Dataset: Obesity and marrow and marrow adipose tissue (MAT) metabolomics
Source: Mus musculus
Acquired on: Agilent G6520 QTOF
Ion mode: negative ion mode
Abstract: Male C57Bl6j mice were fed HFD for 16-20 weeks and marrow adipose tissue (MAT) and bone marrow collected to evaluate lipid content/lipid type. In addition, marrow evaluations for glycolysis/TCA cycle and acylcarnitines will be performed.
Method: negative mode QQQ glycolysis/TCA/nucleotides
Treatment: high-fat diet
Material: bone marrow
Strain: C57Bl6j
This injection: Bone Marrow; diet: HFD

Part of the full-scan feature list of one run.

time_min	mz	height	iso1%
20.22	233.925	2.8e3	-
20.25	173.005	3.6e3	-
20.25	503.277	1.6e3	-
20.27	272.000	2.4e3	-
20.27	504.577	1.3e3	49
20.30	292.891	2.6e3	-
20.30	513.298	1.4e3	-
20.30	312.903	1.3e3	-
20.32	247.042	3.0e3	21
20.32	249.975	1.3e3	-
20.35	742.071	2.0e3	37
20.37	620.022	2.2e3	25
20.38	205.036	1.6e3	-
20.38	800.071	1.3e3	140
20.43	293.998	2.6e3	-
20.45	213.002	1.9e3	-
20.47	411.078	2.6e3	-
20.47	87.009	1.8e3	-
20.47	116.026	1.8e3	-
20.47	405.028	1.8e3	-
20.48	372.972	4.0e3	-
20.48	147.030	3.2e3	-
20.48	286.923	3.1e3	-
20.48	228.980	1.6e3	-
20.48	270.960	1.2e3	-
20.55	800.402	1.4e3	101
20.58	546.207	1.9e3	24
20.58	620.607	1.3e3	101
20.60	650.054	1.8e3	-
20.62	85.030	5.7e3	-
20.63	110.899	1.5e3	-
20.65	184.985	2.4e3	-
20.67	689.052	1.5e3	-
20.77	287.913	1.6e3	-
20.77	327.020	1.4e3	-
20.78	1035.522	1.8e3	-
20.78	667.015	1.8e3	-
20.80	314.027	2.2e3	26
20.82	364.526	1.6e3	-
20.83	674.069	5.6e3	31
